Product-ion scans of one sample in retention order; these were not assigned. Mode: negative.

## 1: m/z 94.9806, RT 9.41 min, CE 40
68.0145, 4; 76.9701, 100; 94.9807, 68

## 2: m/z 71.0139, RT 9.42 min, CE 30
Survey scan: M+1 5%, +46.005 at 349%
58.5311, 16; 60.1840, 16; 71.0139, 100

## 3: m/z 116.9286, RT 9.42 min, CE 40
74.0245, 31; 90.0097, 100; 100.9261, 91

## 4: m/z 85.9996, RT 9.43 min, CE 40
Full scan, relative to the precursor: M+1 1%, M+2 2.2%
66.5747, 4; 72.1810, 4; 85.9997, 100

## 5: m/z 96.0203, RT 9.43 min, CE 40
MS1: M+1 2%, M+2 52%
74.9274, 2; 75.0376, 2; 77.9698, 3; 96.0204, 100

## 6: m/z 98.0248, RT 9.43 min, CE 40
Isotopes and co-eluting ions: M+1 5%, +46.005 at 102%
70.4976, 6; 71.9680, 7; 75.0565, 5; 77.5371, 6; 98.0248, 100

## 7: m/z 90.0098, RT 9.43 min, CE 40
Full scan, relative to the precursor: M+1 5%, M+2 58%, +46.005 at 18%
62.8016, 7; 67.5571, 7; 74.0135, 6; 87.7385, 8; 90.0098, 100

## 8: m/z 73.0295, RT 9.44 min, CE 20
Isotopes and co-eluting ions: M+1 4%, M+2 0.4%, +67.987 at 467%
50.2760, 59; 52.6044, 65; 52.6220, 61; 57.9936, 100

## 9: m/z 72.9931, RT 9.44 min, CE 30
57.3634, 16; 72.9931, 100

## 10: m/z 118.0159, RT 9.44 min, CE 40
61.9508, 4; 66.0098, 7; 74.0249, 9; 86.0944, 4; 90.0098, 29; 100.9264, 19; 104.9999, 4; 118.0159, 100

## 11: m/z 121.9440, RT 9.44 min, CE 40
61.9884, 100; 67.0178, 5; 90.0099, 4; 93.0208, 4; 121.9443, 7

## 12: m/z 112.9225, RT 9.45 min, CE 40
68.9958, 100; 112.9230, 7

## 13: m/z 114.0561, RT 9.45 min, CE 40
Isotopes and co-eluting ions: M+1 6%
55.5667, 6; 82.9731, 5; 87.1361, 6; 90.2868, 6; 103.2335, 5; 114.0561, 100

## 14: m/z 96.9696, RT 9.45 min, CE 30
69.0342, 22; 78.9593, 100; 78.9666, 44; 96.9699, 63

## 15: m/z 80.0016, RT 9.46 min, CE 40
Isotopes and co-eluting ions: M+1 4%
50.6332, 3; 58.4214, 2; 67.9159, 2; 72.9297, 2; 80.0016, 100

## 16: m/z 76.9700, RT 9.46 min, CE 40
52.7347, 7; 59.4355, 7; 76.9702, 100

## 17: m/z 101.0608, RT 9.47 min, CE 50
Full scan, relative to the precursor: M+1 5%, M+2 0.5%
73.9249, 5; 101.0608, 100

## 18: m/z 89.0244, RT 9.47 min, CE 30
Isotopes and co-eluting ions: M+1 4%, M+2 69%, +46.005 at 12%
74.1551, 4; 89.0244, 100

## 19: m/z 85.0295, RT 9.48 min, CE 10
57.9936, 18; 85.0294, 100

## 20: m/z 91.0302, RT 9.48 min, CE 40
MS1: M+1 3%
50.0038, 27; 72.3586, 7; 81.4154, 6; 91.0301, 100

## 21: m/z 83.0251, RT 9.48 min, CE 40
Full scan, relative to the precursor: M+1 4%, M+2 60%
74.3556, 7; 83.0251, 100

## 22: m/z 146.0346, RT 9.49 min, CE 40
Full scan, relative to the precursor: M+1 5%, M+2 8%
61.9884, 100; 66.0097, 28; 92.0130, 5; 118.0164, 7; 119.0238, 8; 146.0364, 24

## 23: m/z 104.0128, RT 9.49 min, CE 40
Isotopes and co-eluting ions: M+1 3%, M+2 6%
51.6031, 5; 62.6304, 5; 75.5833, 4; 104.0130, 100

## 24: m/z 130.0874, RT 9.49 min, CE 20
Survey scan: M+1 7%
51.2377, 2; 58.1644, 2; 60.3464, 2; 61.2075, 2; 61.9884, 4; 64.3707, 2; 65.2071, 2; 65.2115, 3; 130.0874, 100

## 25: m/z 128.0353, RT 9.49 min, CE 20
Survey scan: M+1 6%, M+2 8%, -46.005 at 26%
52.3054, 4; 99.9942, 5; 128.0355, 100

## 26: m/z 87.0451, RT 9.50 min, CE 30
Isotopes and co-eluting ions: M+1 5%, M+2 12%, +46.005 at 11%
80.0808, 24; 87.0454, 100

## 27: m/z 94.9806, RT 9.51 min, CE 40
52.0381, 78; 52.9845, 71; 62.9147, 79; 65.0984, 84; 69.8856, 76; 70.8876, 82; 71.9162, 79; 72.0230, 75; 75.0352, 92; 79.0272, 66; 79.8988, 70; 83.9078, 74; 84.9730, 95; 85.0164, 100

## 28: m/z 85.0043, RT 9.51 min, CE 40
52.0863, 100

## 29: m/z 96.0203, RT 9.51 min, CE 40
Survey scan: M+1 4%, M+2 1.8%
69.0095, 2; 69.5286, 2; 73.1289, 2; 91.1804, 2; 96.0204, 100

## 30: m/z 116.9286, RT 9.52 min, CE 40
66.0098, 24; 70.9705, 9; 90.0100, 100; 104.9294, 13

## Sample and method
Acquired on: Thermo Orbitrap Exploris 120
Run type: pooled QC
Sample: material: Tumor cells; chromatography: HILIC; Atlantis Premier BEH Z-HILIC Column (2.1 × 100 mm, 1.7 μm)
Study: Metabolic Flux Analysis of Glycolysis and the Pentose Phosphate Pathway Using U-¹³C-Glucose Stable Isotope Tracing in Wild-type and sgTIGAR HT-29 Cl.16E Cells
